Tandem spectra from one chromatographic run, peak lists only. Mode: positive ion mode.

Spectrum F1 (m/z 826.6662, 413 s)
```text
184.0501:1000
826.6656:136
185.0524:104
573.8279:61
166.0731:50
824.6349:49
766.5590:39
165.0900:34
764.5588:33
823.6752:30
121.8605:28
297.2394:28
87.9144:28
161.0412:26
87.0068:25
823.5200:25
399.1943:25
822.6429:25
823.6279:25
147.9530:24
117.0618:24
98.9492:23
```

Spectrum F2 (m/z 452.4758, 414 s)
```text
452.4767:1000
257.2463:97
88.0375:89
242.2710:82
228.2132:79
200.1813:72
312.3096:72
256.2505:70
284.2825:58
430.7150:53
409.1096:51
81.0284:49
447.0946:49
175.0571:46
258.2430:46
228.2482:44
354.4034:44
268.2845:43
89.0367:42
140.0346:42
202.1913:42
182.1648:40
```

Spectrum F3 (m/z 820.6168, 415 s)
```text
184.0499:1000
146.9539:197
759.5292:181
185.0536:135
820.6148:124
757.5217:123
762.5391:119
761.5673:111
818.6058:111
761.5304:104
817.5853:101
764.5495:88
634.5017:83
387.2850:75
155.0721:71
182.2212:68
613.5639:68
312.2413:67
635.6138:67
523.5860:65
295.2239:64
389.3064:64
```

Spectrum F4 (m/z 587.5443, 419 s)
```text
587.5435:1000
149.0676:191
100.9213:167
453.4645:158
311.2795:156
347.1799:153
585.4648:153
233.1309:146
95.0479:144
209.0898:144
299.2100:141
521.5138:139
427.2357:134
508.6599:134
408.7518:132
206.8219:127
138.0230:122
447.3805:122
476.2659:122
585.5686:122
263.2285:120
521.4048:120
```

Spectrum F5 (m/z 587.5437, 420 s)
```text
587.5433:1000
86.0576:146
107.0549:142
184.0494:138
313.2537:117
527.2175:113
237.0908:111
110.0341:109
398.8724:107
545.0630:100
572.9089:98
585.4697:97
330.8661:93
313.1200:91
176.0423:89
301.1250:89
389.2866:87
181.0020:86
117.0575:84
549.1782:84
123.1016:82
327.3569:82
```

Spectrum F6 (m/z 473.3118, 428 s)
```text
361.1818:1000
305.1158:940
249.0493:579
362.1845:297
417.2449:240
306.1213:168
250.0533:115
363.1833:62
307.0846:60
91.0172:56
471.3237:54
249.0044:52
121.0715:45
300.2356:40
417.3217:39
307.1241:39
361.2506:37
362.2366:36
197.8964:35
162.1102:34
365.2069:34
213.7876:33
```

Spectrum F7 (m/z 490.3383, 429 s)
```text
361.1806:1000
305.1155:608
249.0504:360
362.1877:344
417.2438:254
473.3072:186
418.2417:164
419.2560:139
352.9601:104
417.2967:104
155.0077:88
402.1947:87
256.2469:84
152.0513:79
242.2308:75
223.1259:74
310.3156:74
92.9540:72
242.2630:72
148.0908:71
270.3027:71
305.0395:71
```

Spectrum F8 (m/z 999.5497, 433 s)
```text
337.0915:1000
338.0988:186
685.4278:161
339.0990:83
337.1630:75
338.3283:67
340.0968:58
608.3768:54
180.9967:53
340.3242:52
339.1339:50
689.1033:48
893.6419:45
399.2936:44
994.6922:44
686.4444:44
283.9886:43
724.4731:43
177.0913:42
642.4180:42
685.1793:42
797.5344:42
```

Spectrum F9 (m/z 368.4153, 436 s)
```text
368.4131:1000
324.3163:134
354.3473:123
82.0232:117
194.1497:114
109.0627:104
119.0561:101
252.1201:98
212.0991:96
133.0714:91
147.0884:91
209.8783:88
203.1556:83
91.0142:82
257.2408:82
71.0307:78
338.3357:78
145.0721:77
255.1406:77
162.0268:75
191.8103:74
349.9637:74
```

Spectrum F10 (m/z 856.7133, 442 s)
```text
184.0502:1000
856.7153:125
185.0539:104
854.6965:71
124.9667:50
86.0576:47
790.5576:45
104.0723:44
194.0960:43
186.0513:40
262.2339:37
853.6802:35
177.0871:35
522.5973:31
852.6813:31
136.0653:28
150.9084:28
551.2859:28
784.5630:27
187.1522:26
796.0829:26
797.5587:25
```

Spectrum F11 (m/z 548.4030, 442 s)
```text
376.3846:1000
270.3038:219
377.3861:182
395.3939:160
394.3906:149
375.1938:144
548.4100:139
234.1398:128
400.7725:123
162.8350:121
270.2581:119
534.5783:117
526.8068:116
199.1037:114
265.8411:112
111.0837:109
82.0304:105
298.3336:105
98.9472:103
197.8600:103
279.9856:103
284.8871:101
```

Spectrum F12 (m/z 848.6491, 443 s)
```text
184.0501:1000
508.5378:175
848.6462:138
789.5720:137
782.5600:136
185.0495:84
338.1015:79
786.5899:79
509.5388:71
783.5677:71
846.6373:70
724.4857:68
723.4924:66
97.0298:61
86.0650:58
790.5752:58
809.0013:56
95.0517:55
159.8121:52
844.6207:51
125.1107:50
256.0432:50
```

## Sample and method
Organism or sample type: Homo sapiens
Mass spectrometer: maXis
Sample: method: C18 reversed-phase, positive ESI, maXis qTOF; material: sputum
Data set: Cross Sectional CF Sputum Samples
